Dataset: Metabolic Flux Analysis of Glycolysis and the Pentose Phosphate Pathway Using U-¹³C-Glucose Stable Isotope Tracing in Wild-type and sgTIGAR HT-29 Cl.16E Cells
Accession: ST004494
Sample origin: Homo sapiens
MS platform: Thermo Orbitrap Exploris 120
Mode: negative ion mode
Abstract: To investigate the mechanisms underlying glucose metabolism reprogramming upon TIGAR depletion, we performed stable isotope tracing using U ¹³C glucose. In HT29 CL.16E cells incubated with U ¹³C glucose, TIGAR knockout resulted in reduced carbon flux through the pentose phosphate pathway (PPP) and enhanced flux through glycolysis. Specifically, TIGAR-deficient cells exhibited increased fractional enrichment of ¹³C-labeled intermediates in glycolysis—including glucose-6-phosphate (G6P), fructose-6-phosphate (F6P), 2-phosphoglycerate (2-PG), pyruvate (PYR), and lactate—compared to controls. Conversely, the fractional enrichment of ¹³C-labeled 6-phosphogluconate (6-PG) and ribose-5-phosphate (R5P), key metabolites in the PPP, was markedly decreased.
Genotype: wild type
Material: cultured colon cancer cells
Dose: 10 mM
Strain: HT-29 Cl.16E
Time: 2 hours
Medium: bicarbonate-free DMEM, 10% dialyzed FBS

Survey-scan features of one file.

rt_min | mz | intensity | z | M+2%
0.03 | 143.9915 | 3.3e5 | - | -
0.03 | 119.9470 | 4.4e5 | - | -
0.06 | 134.0472 | 1.9e5 | - | -
0.06 | 189.8581 | 1.8e5 | - | -
0.07 | 162.8391 | 3.0e5 | - | -
0.07 | 160.8420 | 2.8e5 | - | -
0.07 | 232.9754 | 4.7e5 | 1 | -
0.07 | 187.8610 | 2.5e5 | - | -
0.07 | 141.8681 | 2.0e5 | - | -
0.08 | 168.9894 | 7.2e5 | - | -
0.08 | 73.0295 | 2.9e5 | - | -
0.08 | 85.0043 | 2.2e5 | - | -
0.09 | 112.0517 | 4.4e5 | - | -
0.09 | 143.9915 | 3.3e5 | - | -
0.10 | 168.9893 | 6.9e5 | - | -
0.10 | 119.9470 | 4.4e5 | - | -
0.12 | 134.0472 | 2.1e5 | - | -
0.15 | 168.9894 | 7.2e5 | - | -
0.15 | 143.9915 | 3.4e5 | - | -
0.17 | 162.8391 | 1.8e5 | - | -
0.18 | 119.9470 | 4.7e5 | - | -
0.18 | 116.9286 | 4.3e5 | - | -
0.19 | 143.9914 | 3.2e5 | - | -
0.21 | 143.9915 | 3.4e5 | - | -
0.25 | 116.9286 | 4.5e5 | - | -
0.26 | 143.9914 | 3.3e5 | - | -
0.27 | 168.9894 | 6.7e5 | - | -
0.28 | 143.9914 | 3.6e5 | - | -
0.30 | 119.9470 | 4.7e5 | - | -
0.31 | 73.0295 | 2.6e5 | - | -
0.31 | 143.9915 | 3.3e5 | - | -
0.34 | 116.9286 | 6.2e5 | - | -
0.34 | 165.0408 | 2.7e5 | - | -
0.34 | 134.8946 | 2.3e5 | - | -
0.34 | 433.1405 | 1.9e6 | 1 | -
0.34 | 409.3112 | 4.6e5 | 1 | -
0.34 | 607.0699 | 4.2e5 | 1 | 93
0.34 | 623.0648 | 2.8e5 | 1 | 109
0.34 | 407.2955 | 2.2e5 | 1 | -
0.35 | 243.8993 | 4.0e5 | - | -
0.35 | 165.0409 | 3.7e5 | - | -
0.35 | 555.2857 | 3.2e5 | 1 | -
0.35 | 443.2475 | 3.0e5 | 1 | -
0.35 | 449.1355 | 2.5e5 | - | -
0.35 | 149.0096 | 2.1e5 | - | -
0.35 | 343.1703 | 1.3e6 | 1 | -
0.35 | 321.2068 | 6.8e5 | - | -
0.35 | 489.2774 | 6.4e5 | 1 | -
0.35 | 848.5348 | 5.2e5 | 1 | -
0.35 | 242.1762 | 4.8e5 | - | -
0.35 | 434.2661 | 4.8e5 | - | -
0.35 | 91.0221 | 4.7e5 | - | -
0.35 | 543.2963 | 3.3e5 | 1 | -
0.35 | 860.5348 | 2.6e5 | - | -
0.35 | 437.2406 | 2.3e5 | - | -
0.35 | 417.3224 | 2.1e5 | - | -
0.35 | 205.1598 | 1.3e6 | 1 | -
0.35 | 404.1503 | 8.7e5 | - | -
0.35 | 301.1661 | 5.9e5 | - | -
0.35 | 233.1547 | 5.2e5 | - | -
0.35 | 209.9491 | 4.1e5 | - | -
0.35 | 85.9996 | 3.7e5 | - | -
0.35 | 297.0471 | 3.5e5 | - | -
0.35 | 468.9702 | 3.3e5 | - | -
0.35 | 410.2217 | 2.6e5 | - | -
0.35 | 865.5025 | 2.6e5 | - | -
0.35 | 558.2602 | 2.1e5 | - | -
0.35 | 116.9725 | 2.0e5 | - | -
0.36 | 899.3464 | 8.9e5 | 1 | 85
0.36 | 250.1449 | 8.4e5 | - | -
0.36 | 337.3113 | 6.5e5 | - | -
0.36 | 507.2882 | 4.7e5 | - | -
0.36 | 659.5197 | 4.0e5 | - | -
0.36 | 418.9735 | 2.9e5 | - | -
0.36 | 550.2818 | 2.7e5 | - | -
0.36 | 911.3465 | 2.5e5 | - | -
0.36 | 413.1970 | 2.3e5 | - | -
0.36 | 389.2910 | 2.1e5 | - | -
0.36 | 479.2837 | 1.6e6 | 1 | -
0.36 | 239.0597 | 1.3e6 | - | -
0.36 | 116.9286 | 1.1e6 | - | -
0.36 | 819.5181 | 7.7e5 | 1 | -
0.36 | 368.2417 | 7.4e5 | - | -
0.36 | 658.5165 | 4.7e5 | - | -
0.36 | 447.2704 | 4.7e5 | - | -
0.36 | 425.0564 | 4.6e5 | - | -
0.36 | 472.0656 | 4.4e5 | - | -
0.36 | 167.1441 | 4.2e5 | - | -
0.36 | 424.1775 | 4.0e5 | - | -
0.36 | 773.5330 | 3.9e5 | - | -
0.36 | 421.2030 | 3.9e5 | - | -
0.36 | 73.0295 | 3.8e5 | - | -
0.36 | 160.8421 | 3.2e5 | - | -
0.36 | 381.2318 | 3.0e5 | - | -
0.36 | 791.4868 | 2.8e5 | - | -
0.36 | 368.9766 | 2.3e5 | - | -
0.37 | 211.1340 | 1.6e6 | - | -
0.37 | 751.2477 | 1.3e6 | 1 | 81
0.37 | 765.2637 | 1.0e6 | 1 | 60
0.37 | 309.2800 | 9.6e5 | - | -
0.37 | 407.1874 | 8.6e5 | - | -
0.37 | 221.1547 | 7.6e5 | - | -
0.37 | 321.2109 | 7.6e5 | - | -
0.37 | 410.1620 | 6.1e5 | - | -
0.37 | 467.0242 | 5.0e5 | - | -
0.37 | 745.5024 | 4.8e5 | - | -
0.37 | 126.9050 | 4.6e5 | - | -
0.37 | 714.3254 | 4.4e5 | - | -
0.37 | 78.8147 | 4.4e5 | - | -
0.37 | 353.2156 | 4.3e5 | - | -
0.37 | 366.2260 | 3.7e5 | - | -
0.37 | 318.9798 | 3.4e5 | - | -
0.37 | 721.2398 | 3.3e5 | - | -
0.37 | 481.2993 | 2.2e5 | - | -
0.37 | 121.7695 | 2.0e5 | - | -
0.37 | 329.2486 | 1.6e6 | 1 | -
0.37 | 224.0279 | 1.0e6 | - | -
0.37 | 473.0588 | 9.1e5 | - | -
0.37 | 341.2697 | 8.0e5 | - | -
0.37 | 225.0251 | 5.5e5 | - | -
0.37 | 381.2411 | 5.1e5 | - | -
0.37 | 307.2643 | 4.1e5 | - | -
0.37 | 427.0534 | 4.0e5 | - | -
0.37 | 711.3064 | 3.9e5 | - | -
0.37 | 477.0280 | 3.8e5 | - | -
0.37 | 285.0535 | 2.9e5 | - | -
0.37 | 121.2700 | 2.7e5 | - | -
0.37 | 79.0366 | 2.4e5 | - | -
0.37 | 70.8164 | 2.1e5 | - | -
0.37 | 338.2090 | 2.0e5 | - | -
0.38 | 492.0458 | 9.4e5 | 1 | -
0.38 | 729.2967 | 9.1e5 | - | -
0.38 | 561.4864 | 8.6e5 | 1 | -
0.38 | 686.2939 | 8.0e5 | - | -
0.38 | 866.5914 | 7.4e5 | - | -
0.38 | 630.4849 | 6.7e5 | - | -
0.38 | 472.0563 | 5.8e5 | - | -
0.38 | 705.2965 | 5.7e5 | - | -
0.38 | 187.0975 | 5.7e5 | - | -
0.38 | 393.1716 | 5.6e5 | - | -
0.38 | 419.2391 | 5.4e5 | - | -
0.38 | 731.2937 | 5.0e5 | - | -
0.38 | 154.9905 | 4.0e5 | - | -
0.38 | 136.8917 | 3.8e5 | - | -
0.38 | 298.0719 | 3.1e5 | - | -
0.38 | 533.4550 | 1.3e6 | - | -
0.38 | 691.2114 | 1.1e6 | - | -
0.38 | 737.2322 | 1.0e6 | 1 | 81
0.38 | 864.5760 | 8.9e5 | 1 | -
0.38 | 112.0517 | 8.9e5 | - | -
0.38 | 75.7000 | 8.6e5 | - | -
0.38 | 134.8947 | 8.6e5 | - | -
0.38 | 469.0656 | 8.5e5 | - | -
0.38 | 693.2085 | 7.9e5 | 1 | -
0.38 | 713.3225 | 7.8e5 | - | -
0.38 | 157.0240 | 7.5e5 | - | -
0.38 | 559.4706 | 6.6e5 | 1 | -
0.38 | 679.2807 | 6.6e5 | - | -
0.38 | 850.5958 | 5.8e5 | - | -
0.38 | 112.9856 | 5.2e5 | - | -
0.38 | 890.5909 | 4.9e5 | - | -
0.38 | 385.2359 | 4.6e5 | - | -
0.38 | 267.2731 | 4.5e5 | - | -
0.38 | 397.2264 | 4.0e5 | - | -
0.38 | 607.2284 | 4.0e5 | - | -
0.38 | 282.2469 | 3.9e5 | - | -
0.38 | 75.9219 | 3.9e5 | - | -
0.38 | 396.1462 | 3.7e5 | - | -
0.38 | 338.1244 | 3.7e5 | - | -
0.38 | 266.1473 | 3.6e5 | - | -
0.38 | 295.2642 | 3.2e5 | - | -
0.38 | 831.5949 | 2.6e5 | - | -
0.38 | 75.8115 | 2.3e5 | - | -
0.39 | 249.1496 | 1.9e6 | - | -
0.39 | 289.0870 | 1.2e6 | - | -
0.39 | 347.2034 | 1.2e6 | - | -
0.39 | 685.2901 | 1.1e6 | - | -
0.39 | 340.2105 | 9.3e5 | - | -
0.39 | 353.2098 | 8.7e5 | - | -
0.39 | 171.1027 | 8.1e5 | - | -
0.39 | 353.2003 | 7.7e5 | - | -
0.39 | 184.9843 | 7.7e5 | - | -
0.39 | 819.5508 | 7.3e5 | - | -
0.39 | 200.0119 | 6.4e5 | - | -
0.39 | 841.5781 | 5.5e5 | - | -
0.39 | 91.0301 | 4.9e5 | - | -
0.39 | 669.4369 | 4.5e5 | - | -
0.39 | 364.2550 | 4.3e5 | - | -
0.39 | 373.0453 | 4.1e5 | - | -
0.39 | 350.1255 | 3.2e5 | - | -
0.39 | 727.2807 | 3.0e5 | - | -
0.39 | 826.5957 | 2.8e5 | - | -
0.39 | 201.0710 | 1.5e6 | - | -
0.39 | 842.5917 | 9.3e5 | - | -
0.39 | 309.1743 | 7.2e5 | - | -
0.39 | 838.5600 | 5.9e5 | 1 | -
0.39 | 426.9679 | 5.7e5 | - | -
0.39 | 747.5161 | 5.3e5 | - | -
0.39 | 821.6017 | 5.0e5 | - | -
0.39 | 158.0611 | 4.7e5 | - | -
0.39 | 898.5787 | 4.7e5 | - | -
0.39 | 210.0771 | 4.4e5 | - | -
0.39 | 723.2164 | 3.8e5 | - | -
0.39 | 89.0244 | 2.4e5 | - | -
0.40 | 299.2017 | 1.6e6 | - | -
0.40 | 722.5130 | 7.6e5 | - | -
0.40 | 277.1445 | 5.5e5 | - | -
0.40 | 323.2205 | 5.0e5 | - | -
0.40 | 87.8405 | 4.5e5 | - | -
0.40 | 381.1344 | 4.3e5 | - | -
0.40 | 830.6280 | 4.1e5 | - | -
0.40 | 800.5819 | 3.0e5 | - | -
0.40 | 474.2342 | 2.5e5 | - | -
0.40 | 986.7784 | 2.4e5 | - | -
0.40 | 836.5442 | 2.2e5 | - | -
0.40 | 776.5449 | 1.0e6 | 1 | -
0.40 | 357.1496 | 1.0e6 | 1 | -
0.40 | 802.5602 | 9.6e5 | 1 | -
0.40 | 799.5607 | 6.1e5 | 1 | -
0.40 | 653.2650 | 6.0e5 | - | -
0.40 | 335.1105 | 4.4e5 | - | -
0.40 | 872.5628 | 4.2e5 | 1 | -
0.40 | 801.5781 | 4.2e5 | - | -
0.40 | 313.1752 | 4.1e5 | - | -
0.40 | 323.1688 | 3.7e5 | - | -
0.40 | 867.5944 | 3.5e5 | - | -
0.40 | 792.5317 | 3.0e5 | - | -
0.40 | 445.1869 | 2.7e5 | - | -
0.40 | 309.1531 | 2.3e5 | - | -
0.40 | 299.2591 | 1.6e6 | - | -
0.40 | 356.2628 | 1.6e6 | 1 | -
0.40 | 746.5130 | 1.4e6 | - | -
0.40 | 370.2784 | 1.0e6 | 1 | -
0.40 | 802.5967 | 9.9e5 | 1 | -
0.40 | 165.0409 | 9.7e5 | - | -
0.40 | 239.2017 | 8.0e5 | - | -
0.40 | 830.5914 | 7.9e5 | - | -
0.40 | 840.5760 | 7.8e5 | - | -
0.40 | 238.0721 | 7.1e5 | - | -
0.40 | 804.6120 | 6.9e5 | 1 | -
0.40 | 193.0870 | 6.5e5 | - | -
0.40 | 152.0353 | 6.3e5 | - | -
0.40 | 277.2173 | 6.2e5 | - | -
0.40 | 773.5459 | 5.5e5 | 1 | -
0.40 | 335.2205 | 5.4e5 | - | -
0.40 | 321.2200 | 5.4e5 | - | -
0.40 | 149.0608 | 5.3e5 | - | -
0.40 | 90.7313 | 5.0e5 | - | -
0.40 | 742.5385 | 4.3e5 | - | -
0.40 | 149.0096 | 3.1e5 | - | -
0.40 | 87.9521 | 2.6e5 | - | -
0.40 | 87.6166 | 2.3e5 | - | -
0.40 | 120.0316 | 2.2e5 | - | -
0.41 | 776.5808 | 1.9e6 | 1 | 17
0.41 | 199.1702 | 1.9e6 | - | -
0.41 | 342.2471 | 1.3e6 | 1 | -
0.41 | 720.4977 | 1.2e6 | 1 | -
0.41 | 804.5765 | 1.1e6 | 1 | -
0.41 | 814.5603 | 9.7e5 | 1 | -
0.41 | 309.2047 | 7.8e5 | - | -
0.41 | 748.5281 | 5.6e5 | 1 | 49
0.41 | 774.5659 | 5.5e5 | 1 | -
0.41 | 251.2017 | 4.4e5 | - | -
0.41 | 319.2279 | 4.4e5 | - | -
0.41 | 771.5292 | 3.5e5 | - | -
0.41 | 355.2504 | 3.2e5 | - | -
0.41 | 379.2465 | 2.8e5 | - | -
0.41 | 597.2027 | 2.7e5 | - | -
0.41 | 760.5129 | 2.6e5 | - | -
0.41 | 84.7260 | 2.5e5 | - | -
0.41 | 283.1106 | 2.5e5 | - | -
0.41 | 90.8427 | 2.1e5 | - | -
0.41 | 754.2950 | 2.0e5 | - | -
0.41 | 764.5454 | 1.4e6 | 1 | -
0.41 | 736.5130 | 9.9e5 | 1 | -
0.41 | 299.0265 | 5.6e5 | - | -
0.41 | 843.5947 | 5.3e5 | - | -
0.41 | 130.0874 | 2.9e5 | - | -
0.41 | 224.0315 | 2.9e5 | - | -
0.41 | 765.5033 | 2.6e5 | - | -
0.41 | 410.2346 | 2.5e5 | - | -
0.41 | 343.2278 | 2.5e5 | - | -
0.41 | 125.0972 | 2.1e5 | - | -
0.42 | 217.9765 | 1.5e6 | - | -
0.42 | 237.1860 | 5.3e5 | - | -
0.42 | 269.1393 | 5.2e5 | - | -
0.42 | 793.5351 | 5.0e5 | 1 | -
0.42 | 339.1812 | 4.1e5 | - | -
0.42 | 293.2123 | 3.6e5 | - | -
0.42 | 723.5165 | 3.4e5 | - | -
0.42 | 722.5331 | 3.3e5 | - | -
0.42 | 413.2092 | 3.0e5 | - | -
0.42 | 317.2122 | 2.6e5 | - | -
0.42 | 249.1860 | 2.4e5 | - | -
0.42 | 169.0870 | 2.1e5 | - | -
0.42 | 239.1289 | 1.6e6 | 1 | -
0.42 | 135.0452 | 1.4e6 | - | -
0.42 | 354.2471 | 1.1e6 | - | -
0.42 | 295.2280 | 9.9e5 | 1 | -
0.42 | 248.9733 | 8.8e5 | - | -
0.42 | 185.1546 | 7.0e5 | - | -
0.42 | 144.0455 | 5.9e5 | - | -
0.42 | 349.1445 | 3.9e5 | - | -
0.42 | 688.4924 | 2.7e5 | - | -
0.42 | 128.0354 | 2.6e5 | - | -
0.42 | 740.5239 | 2.5e5 | - | -
0.42 | 167.1441 | 2.2e5 | - | -
0.43 | 168.9894 | 9.0e5 | - | -
0.43 | 211.1704 | 6.8e5 | - | -
0.43 | 151.0401 | 5.6e5 | - | -
0.43 | 277.1809 | 4.0e5 | - | -
0.43 | 362.2912 | 3.6e5 | - | -
0.43 | 283.2280 | 3.2e5 | - | -
0.43 | 223.1704 | 3.2e5 | - | -
0.43 | 738.5073 | 3.0e5 | - | -
0.43 | 197.0204 | 2.8e5 | - | -
0.43 | 812.5442 | 2.8e5 | - | -
0.43 | 766.5393 | 2.7e5 | - | -
0.43 | 295.1889 | 2.4e5 | - | -
0.43 | 750.5647 | 1.8e5 | - | -
0.43 | 138.0197 | 1.8e6 | - | -
0.43 | 714.5080 | 7.4e5 | - | -
0.43 | 281.1733 | 4.9e5 | - | -
0.43 | 207.1390 | 4.6e5 | - | -
0.43 | 195.0663 | 3.9e5 | - | -
0.43 | 257.2123 | 2.4e5 | - | -
0.43 | 283.2560 | 2.0e5 | - | -
0.44 | 224.0564 | 1.3e6 | - | -
0.44 | 706.4300 | 4.1e5 | 1 | -
0.44 | 154.9474 | 2.2e5 | - | -
0.44 | 168.0302 | 1.8e5 | - | -
0.44 | 672.4974 | 1.8e5 | - | -
0.44 | 743.5422 | 1.8e5 | - | -
0.44 | 121.0295 | 1.8e6 | - | -
0.44 | 708.4459 | 6.9e5 | 1 | -
0.44 | 734.4608 | 5.8e5 | - | -
0.44 | 255.1967 | 3.6e5 | - | -
0.44 | 285.2435 | 2.8e5 | - | -
0.44 | 686.4767 | 2.4e5 | 1 | -
0.44 | 94.0047 | 2.1e5 | - | -
0.44 | 820.5540 | 2.0e5 | - | -
0.44 | 267.1966 | 1.9e5 | - | -
0.45 | 225.0720 | 3.0e5 | - | -
0.45 | 197.1547 | 9.5e5 | 1 | -
0.45 | 311.2228 | 3.9e5 | - | -
0.45 | 233.1547 | 2.7e5 | - | -
0.45 | 243.1602 | 2.4e5 | - | -
0.45 | 285.1344 | 2.3e5 | - | -
0.45 | 167.0615 | 1.8e5 | - | -
0.45 | 328.1192 | 2.0e5 | - | -
0.45 | 537.3645 | 1.8e5 | - | -
0.46 | 277.1446 | 8.2e5 | 1 | -
0.46 | 249.1496 | 5.1e5 | 1 | -
0.46 | 84.9907 | 5.1e5 | - | -
0.46 | 241.1810 | 3.6e5 | - | -
0.46 | 680.4143 | 2.9e5 | 1 | -
0.46 | 760.5690 | 2.8e5 | - | -
0.46 | 354.1089 | 2.3e5 | - | -
0.46 | 210.1580 | 1.9e5 | - | -
0.46 | 251.1290 | 1.8e5 | - | -
0.46 | 230.9969 | 4.0e5 | - | -
0.47 | 183.0047 | 1.3e6 | 1 | -
0.47 | 353.0489 | 1.1e6 | 1 | -
0.47 | 251.1653 | 7.7e5 | 1 | -
0.47 | 182.0095 | 4.0e5 | - | -
0.47 | 253.1418 | 2.4e5 | - | -
0.47 | 654.3413 | 2.2e5 | - | -
0.47 | 241.0731 | 1.3e6 | 1 | -
0.47 | 759.5657 | 5.6e5 | - | -
0.47 | 591.3417 | 1.9e5 | - | -
0.47 | 283.1340 | 1.9e5 | - | -
0.48 | 761.5817 | 9.6e5 | 1 | 12
0.48 | 93.0094 | 8.8e5 | - | -
0.48 | 183.1390 | 4.7e5 | 1 | -
0.48 | 253.1235 | 4.3e5 | 1 | 46
0.48 | 313.2385 | 3.2e5 | - | -
0.48 | 630.3415 | 2.5e5 | 1 | -
0.48 | 534.3201 | 1.9e5 | - | -
0.48 | 162.9824 | 1.5e6 | - | -
0.48 | 582.3420 | 7.4e5 | 1 | -
0.48 | 733.5503 | 3.4e5 | - | -
0.48 | 227.1653 | 3.2e5 | - | -
0.48 | 378.1533 | 3.1e5 | 1 | -
0.48 | 220.1468 | 2.2e5 | - | -
0.49 | 215.0020 | 1.4e6 | 1 | -
0.49 | 221.1547 | 1.1e6 | 1 | -
0.49 | 273.1272 | 8.9e5 | 2 | -
0.49 | 609.3603 | 7.7e5 | 1 | -
0.49 | 165.9791 | 6.3e5 | - | -
0.49 | 309.1705 | 3.8e5 | 1 | -
0.49 | 295.1339 | 4.1e5 | 1 | -
0.49 | 169.1234 | 3.8e5 | 1 | -
0.49 | 606.3414 | 2.8e5 | 1 | -
0.49 | 243.1966 | 2.5e5 | - | -
0.49 | 375.1789 | 2.7e5 | - | -
0.49 | 283.1915 | 2.7e5 | - | -
0.50 | 580.3257 | 1.8e6 | 1 | -
0.50 | 239.1263 | 1.4e6 | 1 | -
0.50 | 225.0076 | 4.6e5 | - | -
0.50 | 98.9491 | 1.9e5 | - | -
